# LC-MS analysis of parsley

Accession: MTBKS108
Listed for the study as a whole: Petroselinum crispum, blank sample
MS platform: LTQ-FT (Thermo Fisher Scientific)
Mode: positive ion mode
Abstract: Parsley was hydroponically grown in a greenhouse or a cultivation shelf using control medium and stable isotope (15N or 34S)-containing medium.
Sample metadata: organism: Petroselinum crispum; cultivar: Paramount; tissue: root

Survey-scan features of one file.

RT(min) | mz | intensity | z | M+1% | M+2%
52.42 | 436.6656 | 3.5e4 | - | - | -
52.42 | 614.2793 | 3.3e4 | - | - | -
52.42 | 691.0608 | 2.9e4 | - | - | -
52.48 | 691.0802 | 3.2e4 | - | - | -
52.58 | 614.3206 | 3.6e4 | - | - | -
52.58 | 552.8898 | 3.3e4 | - | - | -
52.62 | 709.2487 | 1.2e5 | 1 | 40 | 11
52.72 | 679.2382 | 1.0e5 | 1 | 38 | 9
52.72 | 849.2442 | 7.5e4 | 1 | 35 | 12
52.79 | 614.3003 | 3.6e4 | - | - | -
52.82 | 685.2566 | 6.6e4 | 1 | 29 | -
52.89 | 495.1470 | 5.1e4 | 1 | 23 | -
52.89 | 511.1210 | 4.2e4 | 1 | 25 | -
52.92 | 566.2527 | 6.9e4 | 1 | 27 | -
52.92 | 614.3203 | 4.0e4 | - | - | -
52.92 | 691.1079 | 3.4e4 | - | - | -
52.92 | 552.8903 | 3.3e4 | - | - | -
52.99 | 739.2225 | 2.9e4 | 1 | 35 | -
53.09 | 1238.7979 | 9.0e4 | 3 | 227 | -
53.09 | 929.6007 | 5.2e4 | 2 | 86 | -
53.09 | 929.8501 | 4.8e4 | 2 | 63 | -
53.13 | 679.2383 | 7.7e4 | 1 | 39 | 13
53.13 | 485.2378 | 4.4e4 | 1 | 21 | -
53.16 | 1021.3180 | 1.1e5 | 1 | 47 | 15
53.20 | 614.3036 | 4.1e4 | - | - | -
53.20 | 691.0870 | 3.4e4 | - | - | -
53.20 | 552.8751 | 3.2e4 | - | - | -
53.23 | 602.2076 | 1.2e5 | 1 | 26 | 7
53.23 | 453.1388 | 1.1e5 | 1 | 20 | -
53.23 | 348.6672 | 3.4e4 | 2 | 40 | -
53.26 | 585.1810 | 1.2e5 | 1 | 30 | -
53.26 | 635.1601 | 7.4e4 | 1 | 29 | -
53.26 | 653.2224 | 5.3e4 | 1 | 33 | -
53.26 | 839.2747 | 2.9e4 | 1 | 50 | -
53.30 | 856.3020 | 3.8e4 | 1 | 50 | 19
53.30 | 344.1398 | 3.4e4 | 2 | 46 | -
53.33 | 919.2653 | 6.0e4 | 1 | 55 | 17
53.33 | 614.3142 | 4.1e4 | - | - | -
53.33 | 552.8835 | 3.5e4 | - | - | -
53.33 | 691.0995 | 3.4e4 | - | - | -
53.37 | 434.7114 | 3.3e4 | 2 | 52 | -
53.40 | 452.1770 | 8.3e4 | 2 | 41 | -
53.40 | 479.1545 | 4.2e4 | 1 | 24 | -
53.40 | 551.3072 | 3.9e4 | 1 | 34 | -
53.40 | 552.8996 | 3.3e4 | - | - | -
53.44 | 614.3278 | 3.8e4 | - | - | -
53.44 | 691.1165 | 3.5e4 | - | - | -
53.44 | 908.3335 | 2.9e4 | 1 | 50 | -
53.47 | 871.3210 | 5.1e4 | 1 | 40 | -
53.50 | 745.2329 | 6.5e4 | 1 | 43 | 13
53.53 | 552.8753 | 3.5e4 | - | - | -
53.60 | 614.2998 | 4.1e4 | - | - | -
53.64 | 845.2649 | 5.8e4 | 1 | 56 | 11
53.67 | 805.2182 | 1.2e5 | 1 | 47 | 9
53.75 | 607.7554 | 5.6e4 | 2 | 67 | -
53.79 | 663.1975 | 1.3e5 | 1 | 24 | 6
53.79 | 439.3568 | 1.2e5 | 1 | 28 | -
53.79 | 974.5319 | 8.5e4 | 1 | 57 | 16
53.79 | 614.3085 | 5.6e4 | - | - | -
53.79 | 1137.0885 | 5.0e4 | 1 | 27 | -
53.79 | 691.0868 | 4.7e4 | - | - | -
53.79 | 795.4521 | 4.1e4 | 1 | 54 | -
53.79 | 633.3995 | 3.1e4 | 1 | 55 | -
53.79 | 1146.5202 | 3.1e4 | 2 | 114 | -
53.79 | 958.0070 | 2.9e4 | - | - | -
53.83 | 1038.5324 | 6.6e4 | 2 | 107 | -
53.83 | 552.8898 | 4.8e4 | - | - | -
53.83 | 1248.6012 | 4.1e4 | 1 | 60 | 23
53.83 | 502.6241 | 3.1e4 | - | - | -
53.83 | 183.0858 | 2.9e4 | - | - | -
53.86 | 614.2999 | 4.5e4 | - | - | -
53.86 | 171.0763 | 3.8e4 | - | - | -
53.86 | 171.0759 | 3.7e4 | - | - | -
53.86 | 579.2552 | 3.1e4 | 2 | 56 | -
53.93 | 552.8813 | 3.5e4 | - | - | -
53.93 | 691.0959 | 3.3e4 | - | - | -
53.93 | 859.2806 | 3.0e4 | 1 | 46 | -
53.93 | 598.2700 | 3.0e4 | 1 | 33 | -
54.03 | 691.1105 | 3.7e4 | - | - | -
54.03 | 547.3121 | 3.0e4 | 1 | 33 | -
54.10 | 745.2323 | 1.1e5 | 1 | 40 | 11
54.10 | 171.0757 | 4.7e4 | - | - | -
54.23 | 665.1704 | 3.9e4 | 1 | 26 | -
54.27 | 552.9013 | 3.8e4 | - | - | -
54.30 | 668.3115 | 2.9e4 | 1 | 45 | -
54.34 | 651.2849 | 4.3e4 | 1 | 36 | -
54.34 | 691.0961 | 4.0e4 | - | - | -
54.34 | 552.8829 | 3.9e4 | - | - | -
54.38 | 691.1206 | 3.6e4 | - | - | -
54.41 | 614.3021 | 3.8e4 | - | - | -
54.41 | 678.3159 | 3.3e4 | 1 | 37 | -
54.44 | 845.2645 | 5.3e4 | 1 | 57 | 19
54.48 | 414.2383 | 9.1e4 | 1 | 19 | -
54.48 | 614.3323 | 4.3e4 | - | - | -
54.54 | 183.0861 | 3.7e4 | - | - | -
54.58 | 742.2840 | 7.8e4 | 1 | 36 | -
54.58 | 183.0858 | 3.1e4 | - | - | -
54.61 | 774.3102 | 4.5e4 | 1 | 49 | -
54.74 | 582.2476 | 4.1e4 | 1 | 25 | -
54.74 | 614.3399 | 3.4e4 | - | - | -
54.74 | 552.9085 | 3.0e4 | - | - | -
54.80 | 669.2171 | 8.5e4 | 1 | 43 | -
54.80 | 614.3233 | 5.0e4 | - | - | -
54.80 | 171.0760 | 4.4e4 | - | - | -
54.87 | 814.2989 | 1.0e5 | 1 | 31 | -
54.87 | 614.3073 | 5.1e4 | - | - | -
54.90 | 436.1637 | 7.9e4 | 2 | 39 | -
54.93 | 183.0861 | 4.2e4 | - | - | -
54.93 | 611.2805 | 3.0e4 | 1 | 36 | -
54.93 | 857.3004 | 2.9e4 | 1 | 48 | -
54.97 | 183.0855 | 3.4e4 | - | - | -
55.00 | 614.2975 | 4.7e4 | - | - | -
55.00 | 552.8701 | 4.0e4 | - | - | -
55.03 | 538.2575 | 3.7e4 | - | - | -
55.07 | 1005.2642 | 7.9e4 | 1 | 48 | 18
55.10 | 816.3152 | 5.9e4 | - | - | -
55.10 | 552.8773 | 4.3e4 | - | - | -
55.17 | 614.3353 | 3.2e4 | - | - | -
55.17 | 614.3446 | 2.9e4 | - | - | -
55.20 | 502.6217 | 2.9e4 | - | - | -
55.24 | 747.2482 | 9.5e4 | 1 | 47 | 12
55.24 | 552.8812 | 4.4e4 | - | - | -
55.24 | 691.1029 | 4.3e4 | - | - | -
55.27 | 710.3057 | 4.6e4 | 1 | 38 | -
55.30 | 714.2896 | 9.1e4 | 1 | 31 | -
55.34 | 831.2330 | 5.1e4 | 1 | 48 | 14
55.34 | 611.2804 | 3.9e4 | 1 | 38 | -
55.37 | 183.0862 | 3.8e4 | - | - | -
55.40 | 552.8726 | 3.2e4 | - | - | -
55.47 | 552.9025 | 3.0e4 | - | - | -
55.54 | 892.3372 | 3.3e4 | 1 | 50 | -
55.58 | 857.3002 | 1.2e5 | 1 | 44 | 11
55.58 | 552.8900 | 4.2e4 | - | - | -
55.58 | 708.2903 | 3.2e4 | 1 | 40 | -
55.58 | 502.6274 | 3.0e4 | - | - | -
55.61 | 691.0907 | 4.1e4 | - | - | -
55.61 | 183.0860 | 4.0e4 | 1 | 12 | -
55.68 | 183.0858 | 4.2e4 | 1 | 11 | -
55.68 | 799.2067 | 4.1e4 | 1 | 45 | -
55.68 | 171.0763 | 3.6e4 | 1 | 10 | -
55.68 | 552.8736 | 3.4e4 | - | - | -
55.72 | 433.2328 | 3.5e4 | 1 | 27 | -
55.72 | 650.3097 | 3.3e4 | 1 | 48 | -
55.75 | 691.1181 | 3.9e4 | - | - | -
55.75 | 552.8950 | 3.7e4 | - | - | -
55.75 | 566.2522 | 2.9e4 | 1 | 25 | -
55.82 | 614.3231 | 3.3e4 | - | - | -
55.86 | 614.3622 | 3.6e4 | - | - | -
55.93 | 614.3478 | 4.5e4 | - | - | -
55.93 | 552.9138 | 3.7e4 | - | - | -
55.93 | 685.2561 | 2.9e4 | 1 | 31 | -
55.96 | 664.3002 | 2.9e4 | 1 | 32 | -
55.99 | 584.2632 | 4.7e4 | 1 | 34 | -
55.99 | 183.0862 | 3.3e4 | - | - | -
56.02 | 580.2318 | 5.2e4 | - | - | -
56.02 | 403.3316 | 3.3e4 | 1 | 26 | -
56.06 | 614.3704 | 3.4e4 | - | - | -
56.06 | 691.1647 | 2.9e4 | - | - | -
56.09 | 1106.5730 | 1.3e5 | 1 | 51 | 21
56.09 | 183.0855 | 3.6e4 | - | - | -
56.13 | 614.3437 | 4.0e4 | - | - | -
56.13 | 927.4935 | 3.4e4 | 1 | 43 | -
56.13 | 171.0759 | 3.4e4 | - | - | -
56.16 | 183.0859 | 4.0e4 | - | - | -
56.16 | 691.1372 | 3.7e4 | - | - | -
56.23 | 614.3349 | 4.7e4 | - | - | -
56.40 | 740.2683 | 5.9e4 | - | - | -
56.47 | 624.2577 | 4.2e4 | 1 | 25 | -
56.47 | 171.0760 | 3.1e4 | 1 | 16 | -
56.51 | 614.3022 | 4.1e4 | - | - | -
56.51 | 552.8743 | 3.3e4 | - | - | -
56.65 | 614.3221 | 4.4e4 | - | - | -
56.65 | 454.2432 | 4.1e4 | 1 | 28 | -
56.65 | 552.8914 | 3.7e4 | - | - | -
56.65 | 691.1075 | 3.6e4 | - | - | -
56.68 | 439.3567 | 4.0e4 | 1 | 34 | -
56.68 | 795.4514 | 3.5e4 | 1 | 45 | -
56.68 | 957.5044 | 3.3e4 | 1 | 65 | -
56.75 | 758.2797 | 1.1e5 | 1 | 32 | 8
56.75 | 773.2647 | 4.4e4 | 1 | 41 | -
56.75 | 614.2916 | 4.1e4 | - | - | -
56.75 | 691.0797 | 3.7e4 | - | - | -
56.75 | 552.8647 | 3.5e4 | - | - | -
56.79 | 436.2325 | 3.3e4 | 1 | 23 | -
56.89 | 614.3370 | 3.7e4 | - | - | -
56.89 | 552.9043 | 3.1e4 | - | - | -
56.93 | 183.0859 | 4.1e4 | - | - | -
57.00 | 833.2484 | 1.2e5 | 1 | 43 | 11
57.00 | 552.8822 | 4.0e4 | - | - | -
57.14 | 742.2840 | 8.2e4 | 1 | 35 | 10
57.14 | 614.3272 | 2.9e4 | - | - | -
57.21 | 614.3366 | 3.7e4 | - | - | -
57.21 | 552.9046 | 3.1e4 | - | - | -
57.24 | 582.2474 | 3.8e4 | - | - | -
57.28 | 726.2896 | 1.2e5 | 1 | 32 | 9
57.34 | 772.2950 | 1.0e5 | 1 | 39 | 4
57.34 | 183.0859 | 4.3e4 | - | - | -
57.41 | 614.3233 | 4.0e4 | - | - | -
57.41 | 691.1107 | 3.4e4 | - | - | -
57.52 | 592.3738 | 7.3e4 | 1 | 35 | -
